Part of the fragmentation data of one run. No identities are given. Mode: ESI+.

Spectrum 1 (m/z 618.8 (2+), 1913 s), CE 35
                 mz  relative abundance
              495.8                 153
              503.9                 155
              505.1                 373
              517.9                 134
              552.3                 159
              562.3                 150
              566.4                 286
              579.3                 215
              595.9                 124
              601.0                 295
              604.9                 195
              609.9                 999
              658.4                 127
              909.6                 141

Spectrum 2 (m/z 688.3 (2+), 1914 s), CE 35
                 mz  relative abundance
              480.4                 254
              554.4                 774
              574.9                 999
              586.3                 963
              587.0                 266
              624.4                 428
              629.9                 492
              638.9                 456
              669.3                 472
              670.4                 563
              679.6                 568
              804.5                 349
              896.6                 419
             1011.6                 613

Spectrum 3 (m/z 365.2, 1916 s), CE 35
                 mz  relative abundance
              110.1                  69
              150.0                  62
              209.1                  23
              221.1                  43
              248.1                  32
              266.2                  79
              319.1                  26
              320.1                 101
              337.2                 999
              347.2                 135
              348.2                  34

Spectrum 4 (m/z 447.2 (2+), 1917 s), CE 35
                 mz  relative abundance
              333.8                 999
              365.2                 134
              383.2                 322
              403.0                 129
              411.8                 817
              414.4                 289
              429.2                 293
              430.2                 140
              431.2                 239
              438.2                 157
              438.9                 297
              480.3                 234
              529.4                 306
              666.5                 218

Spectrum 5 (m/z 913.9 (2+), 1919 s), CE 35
                 mz  relative abundance
              722.4                 326
              774.2                  76
              791.5                 112
              809.5                 999
              887.0                 120
              887.6                 182
              893.3                  59
              895.3                  82
              896.2                 440
             1000.5                 437
             1018.6                 123
             1035.8                 114
             1087.5                  82
             1105.5                 100

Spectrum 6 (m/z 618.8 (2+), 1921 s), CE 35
                 mz  relative abundance
              496.1                 138
              504.7                 208
              505.6                 249
              552.4                 164
              562.5                 194
              566.3                 288
              579.4                 206
              596.3                 224
              601.0                 458
              604.8                 209
              609.3                 178
              609.9                 999
              658.4                 141
              909.5                 139

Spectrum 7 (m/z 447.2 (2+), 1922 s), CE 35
                 mz  relative abundance
              333.8                 999
              365.3                 139
              383.3                 420
              411.8                 929
              414.3                 349
              429.1                 361
              431.1                 320
              438.2                 165
              438.9                 425
              480.2                 305
              529.4                 401
              579.5                 137
              666.5                 331
              822.6                 149

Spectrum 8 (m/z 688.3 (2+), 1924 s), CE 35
                 mz  relative abundance
              554.4                 695
              575.0                 999
              586.4                 823
              587.1                 463
              624.7                 322
              630.1                 559
              639.0                 613
              669.5                 533
              670.4                 643
              679.7                 545
              804.6                 266
              822.5                 282
              896.5                 386
             1011.7                 689

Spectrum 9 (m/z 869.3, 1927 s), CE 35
                 mz  relative abundance
              522.2                  83
              591.3                  58
              609.2                 275
              624.3                  50
              641.3                 157
              702.3                  88
              703.3                 159
              720.3                 738
              721.4                 470
              738.2                 999
              833.3                  83
              834.3                 177
              851.4                 430
              852.5                 324

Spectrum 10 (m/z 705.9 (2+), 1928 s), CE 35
                 mz  relative abundance
              490.1                 205
              532.4                 218
              537.2                 267
              546.5                 331
              592.5                 353
              604.0                 999
              636.3                 324
              638.6                 219
              647.5                 454
              687.9                 361
              696.9                 242
              874.6                 189
              978.7                 310
             1091.7                 238

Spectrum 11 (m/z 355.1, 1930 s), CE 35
                 mz  relative abundance
              267.0                 999
              284.5                  24
              285.1                 142
              336.4                  45
              337.1                  54
              339.2                  40

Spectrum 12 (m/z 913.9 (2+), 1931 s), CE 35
                 mz  relative abundance
              704.5                  89
              722.5                 314
              791.7                 122
              809.5                 999
              810.5                 238
              886.9                 103
              887.5                 244
              888.5                  85
              895.8                 310
              896.5                 515
             1000.5                 376
             1001.5                 105
             1018.4                 163
             1087.5                  82

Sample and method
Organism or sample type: Homo sapiens
Acquired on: Thermo LTQ XL
Study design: In-gel proteomic characterization of pooled exercise-induced sweat to deepen coverage of the sweat protein content. Pooled sweat was separated on two SDS-PAGE gels with different loading (peptide-based vs protein-based), and gel slices were analysed.
Sample: method: gel loaded with 2ug_Protein; treatment: exercise on treadmill; material: sweat; fraction: gel slice N; chromatography: Reversed phase; Easy-Spray PepMap 50µm x 150µm, 100Å, 2µm
Data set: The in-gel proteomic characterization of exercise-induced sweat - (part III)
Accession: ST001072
